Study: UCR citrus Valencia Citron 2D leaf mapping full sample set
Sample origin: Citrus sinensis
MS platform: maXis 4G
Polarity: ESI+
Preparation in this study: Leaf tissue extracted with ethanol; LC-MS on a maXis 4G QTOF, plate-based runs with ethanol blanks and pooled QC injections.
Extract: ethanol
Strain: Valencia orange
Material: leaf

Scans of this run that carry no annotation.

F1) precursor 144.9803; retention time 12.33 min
    121.9643 / 1.00
    123.9623 / 0.10
    131.9611 / 0.13
    144.9804 / 0.35

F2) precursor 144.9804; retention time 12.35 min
    121.9641 / 1.00
    123.9612 / 0.05
    131.9584 / 0.23
    144.9803 / 0.43

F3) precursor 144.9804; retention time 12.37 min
    121.9643 / 1.00
    122.9620 / 0.02
    123.9645 / 0.06
    131.9596 / 0.23
    144.9806 / 0.30

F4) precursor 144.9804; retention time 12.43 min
    103.9534 / 0.03
    121.9643 / 1.00
    122.9667 / 0.03
    123.9628 / 0.07
    131.9597 / 0.22
    133.9557 / 0.02
    144.9800 / 0.30

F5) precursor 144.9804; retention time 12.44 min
    121.9641 / 1.00
    123.9659 / 0.07
    131.9606 / 0.22
    144.9808 / 0.28

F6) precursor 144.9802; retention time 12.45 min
    85.0388 / 0.03
    121.9646 / 1.00
    122.9699 / 0.03
    123.9619 / 0.07
    131.9597 / 0.25
    133.9550 / 0.02
    144.9807 / 0.37

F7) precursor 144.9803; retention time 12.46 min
    121.9642 / 1.00
    123.9637 / 0.03
    131.9594 / 0.16
    144.9799 / 0.44

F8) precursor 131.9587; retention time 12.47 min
    93.9970 / 0.12
    118.0163 / 0.10
    121.9643 / 1.00
    123.9590 / 0.06
    131.9583 / 0.35

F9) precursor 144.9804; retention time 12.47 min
    121.9642 / 1.00
    123.9610 / 0.05
    131.9591 / 0.19
    144.9802 / 0.41

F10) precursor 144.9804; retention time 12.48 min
    121.9640 / 1.00
    122.9679 / 0.03
    123.9614 / 0.09
    131.9603 / 0.22
    144.9801 / 0.25

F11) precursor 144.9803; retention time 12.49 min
    121.9643 / 1.00
    122.9698 / 0.03
    123.9610 / 0.06
    131.9598 / 0.18
    144.9800 / 0.40

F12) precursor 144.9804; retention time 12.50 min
    121.9644 / 1.00
    123.9625 / 0.14
    131.9598 / 0.20
    133.9570 / 0.02
    144.9797 / 0.38

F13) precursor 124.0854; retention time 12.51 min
    83.0581 / 0.01
    84.0414 / 0.01
    84.0641 / 0.01
    102.9518 / 0.01
    107.0569 / 0.01
    124.0852 / 1.00

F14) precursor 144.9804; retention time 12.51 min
    121.9647 / 1.00
    123.9615 / 0.06
    131.9599 / 0.24
    144.9798 / 0.30

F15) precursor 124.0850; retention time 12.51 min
    83.0592 / 0.01
    114.9625 / 0.01
    116.9707 / 0.01
    124.0853 / 1.00

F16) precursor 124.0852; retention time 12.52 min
    107.0567 / 0.01
    124.0850 / 1.00

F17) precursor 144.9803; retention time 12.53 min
    121.9642 / 1.00
    123.9624 / 0.06
    131.9590 / 0.19
    144.9807 / 0.28

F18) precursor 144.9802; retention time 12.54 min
    121.9639 / 1.00
    122.9682 / 0.03
    123.9634 / 0.05
    131.9600 / 0.18
    133.9586 / 0.04
    144.9796 / 0.34

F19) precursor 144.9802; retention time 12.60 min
    103.9526 / 0.02
    121.9644 / 1.00
    123.9614 / 0.08
    131.9596 / 0.18
    133.9557 / 0.02
    144.9801 / 0.34

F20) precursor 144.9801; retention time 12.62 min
    121.9644 / 1.00
    123.9630 / 0.09
    131.9600 / 0.22
    144.9800 / 0.27

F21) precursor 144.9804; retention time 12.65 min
    121.9644 / 1.00
    123.9623 / 0.08
    131.9592 / 0.16
    144.9812 / 0.25

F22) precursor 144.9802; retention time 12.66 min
    121.9644 / 1.00
    122.9677 / 0.03
    123.9622 / 0.06
    131.9592 / 0.22
    144.9808 / 0.30

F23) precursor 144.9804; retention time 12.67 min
    121.9645 / 1.00
    122.9655 / 0.04
    123.9626 / 0.07
    131.9600 / 0.26
    133.9570 / 0.03
    144.9807 / 0.31

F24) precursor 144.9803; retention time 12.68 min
    121.9646 / 1.00
    123.9605 / 0.08
    131.9601 / 0.19
    133.9586 / 0.03
    144.9797 / 0.27

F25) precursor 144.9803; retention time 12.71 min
    121.9643 / 1.00
    123.9617 / 0.03
    131.9600 / 0.23
    144.9801 / 0.35

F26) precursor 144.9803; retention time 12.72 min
    121.9642 / 1.00
    123.9638 / 0.07
    131.9598 / 0.21
    144.9800 / 0.28

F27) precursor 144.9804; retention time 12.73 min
    121.9643 / 1.00
    122.9659 / 0.02
    123.9599 / 0.08
    131.9603 / 0.24
    133.9532 / 0.02
    144.9806 / 0.33

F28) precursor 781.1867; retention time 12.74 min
    167.0547 / 0.03
    223.0749 / 0.03
    225.0370 / 0.07
    227.0168 / 0.03
    227.0397 / 0.03
    299.0565 / 0.07
    300.0597 / 0.03
    356.0741 / 0.03
    371.1003 / 0.09
    372.1079 / 0.04
    373.1056 / 0.05
    374.0950 / 0.03
    429.0838 / 0.03
    430.0847 / 0.06
    431.0815 / 0.03
    445.1151 / 0.03
    446.1259 / 0.05
    781.1862 / 1.00

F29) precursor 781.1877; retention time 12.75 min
    223.0598 / 0.04
    266.9992 / 0.03
    285.0042 / 0.03
    286.0124 / 0.04
    297.0867 / 0.03
    299.0772 / 0.03
    300.0632 / 0.05
    355.0682 / 0.04
    356.0665 / 0.05
    357.0642 / 0.03
    371.0976 / 0.03
    372.0888 / 0.03
    373.0928 / 0.05
    430.0723 / 0.04
    445.1252 / 0.03
    445.8791 / 0.03
    446.1084 / 0.03
    781.1930 / 1.00

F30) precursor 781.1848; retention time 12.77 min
    148.9966 / 0.05
    223.0704 / 0.06
    223.0930 / 0.07
    281.0473 / 0.10
    285.0214 / 0.08
    299.0762 / 0.10
    300.0568 / 0.09
    316.9219 / 0.06
    355.0716 / 0.09
    373.0962 / 0.06
    396.2383 / 0.06
    446.1146 / 0.10
    477.7992 / 0.05
    690.5140 / 0.06
    773.3965 / 0.06
    777.2068 / 0.09
    779.4788 / 0.10
    781.1841 / 1.00

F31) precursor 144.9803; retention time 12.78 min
    121.9642 / 1.00
    123.9639 / 0.06
    131.9594 / 0.20
    144.9799 / 0.44

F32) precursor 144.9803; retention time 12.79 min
    121.9642 / 1.00
    123.9621 / 0.03
    131.9596 / 0.22
    144.9809 / 0.35

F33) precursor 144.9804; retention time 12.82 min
    121.9641 / 1.00
    122.9669 / 0.03
    123.9617 / 0.07
    131.9594 / 0.30
    144.9805 / 0.49

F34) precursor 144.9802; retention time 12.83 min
    121.9643 / 1.00
    123.9629 / 0.09
    131.9595 / 0.16
    133.9557 / 0.04
    144.9809 / 0.35

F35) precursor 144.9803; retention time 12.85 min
    103.9548 / 0.03
    121.9640 / 1.00
    123.9629 / 0.08
    131.9593 / 0.15
    133.9575 / 0.03
    144.9800 / 0.39

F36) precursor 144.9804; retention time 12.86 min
    121.9638 / 1.00
    123.9639 / 0.03
    131.9593 / 0.22
    133.9585 / 0.02
    144.9798 / 0.32

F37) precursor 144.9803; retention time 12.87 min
    121.9354 / 0.02
    121.9642 / 1.00
    123.9634 / 0.08
    131.9600 / 0.24
    144.9795 / 0.37

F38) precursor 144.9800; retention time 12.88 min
    85.0380 / 0.02
    121.9640 / 1.00
    123.9629 / 0.14
    131.9590 / 0.24
    144.9800 / 0.37

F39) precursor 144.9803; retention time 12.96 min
    121.9638 / 1.00
    123.9628 / 0.07
    131.9594 / 0.15
    144.9803 / 0.29

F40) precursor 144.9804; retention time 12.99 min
    121.9643 / 1.00
    122.9630 / 0.02
    123.9626 / 0.05
    131.9605 / 0.26
    144.9807 / 0.48

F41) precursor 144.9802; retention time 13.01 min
    121.9636 / 1.00
    123.9615 / 0.03
    131.9601 / 0.27
    133.9563 / 0.02
    144.9802 / 0.32

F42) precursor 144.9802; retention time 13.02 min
    121.9638 / 1.00
    122.9720 / 0.02
    123.9639 / 0.06
    131.9594 / 0.26
    133.9552 / 0.03
    144.9796 / 0.36

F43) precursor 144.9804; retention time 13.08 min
    121.9639 / 1.00
    123.9635 / 0.05
    131.9604 / 0.19
    144.9806 / 0.50

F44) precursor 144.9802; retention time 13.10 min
    103.9554 / 0.03
    121.9640 / 1.00
    123.9616 / 0.08
    131.9598 / 0.22
    133.9581 / 0.02
    144.9805 / 0.44

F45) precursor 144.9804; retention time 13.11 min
    121.9639 / 1.00
    123.9626 / 0.07
    131.9599 / 0.22
    144.9801 / 0.35

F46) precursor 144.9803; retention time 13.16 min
    121.9638 / 1.00
    123.9621 / 0.10
    131.9593 / 0.23
    133.9580 / 0.03
    144.9804 / 0.30

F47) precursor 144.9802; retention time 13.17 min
    121.9643 / 1.00
    123.9643 / 0.06
    131.9592 / 0.26
    144.9796 / 0.29

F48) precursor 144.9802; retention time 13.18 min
    121.9641 / 1.00
    123.9630 / 0.05
    131.9596 / 0.22
    144.9804 / 0.36

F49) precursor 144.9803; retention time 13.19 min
    121.9646 / 1.00
    123.9633 / 0.05
    131.9593 / 0.28
    144.9803 / 0.36

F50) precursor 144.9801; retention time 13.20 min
    121.9645 / 1.00
    123.9616 / 0.08
    131.9600 / 0.22
    133.9563 / 0.03
    144.9801 / 0.32

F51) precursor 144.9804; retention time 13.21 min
    121.9642 / 1.00
    123.9619 / 0.07
    131.9593 / 0.31
    144.9796 / 0.29

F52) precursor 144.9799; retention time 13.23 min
    121.9637 / 1.00
    123.9616 / 0.10
    131.9600 / 0.26
    144.9804 / 0.33

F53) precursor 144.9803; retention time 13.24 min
    121.9642 / 1.00
    123.9626 / 0.06
    131.9596 / 0.21
    144.9794 / 0.31

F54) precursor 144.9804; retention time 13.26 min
    121.9644 / 1.00
    123.9620 / 0.06
    131.9603 / 0.18
    133.9575 / 0.02
    144.9794 / 0.28

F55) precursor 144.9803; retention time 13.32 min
    121.9639 / 1.00
    122.9686 / 0.02
    123.9626 / 0.09
    131.9595 / 0.22
    133.9580 / 0.02
    144.9807 / 0.34

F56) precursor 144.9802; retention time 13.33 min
    121.9645 / 1.00
    123.9615 / 0.08
    131.9606 / 0.25
    144.9801 / 0.32

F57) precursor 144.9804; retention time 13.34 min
    103.9501 / 0.03
    104.0415 / 0.02
    121.9645 / 1.00
    123.9627 / 0.06
    131.9602 / 0.22
    144.9800 / 0.44

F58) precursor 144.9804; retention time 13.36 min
    121.9646 / 1.00
    123.9634 / 0.07
    131.9597 / 0.21
    132.9654 / 0.02
    133.9564 / 0.02
    144.9800 / 0.28

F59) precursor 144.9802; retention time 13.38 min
    121.9641 / 1.00
    122.9680 / 0.04
    123.9600 / 0.04
    131.9595 / 0.19
    133.9582 / 0.04
    144.9798 / 0.36

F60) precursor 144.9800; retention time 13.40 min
    103.9588 / 0.02
    121.9649 / 1.00
    122.9657 / 0.03
    123.9627 / 0.08
    131.9596 / 0.20
    133.9571 / 0.03
    144.9794 / 0.34
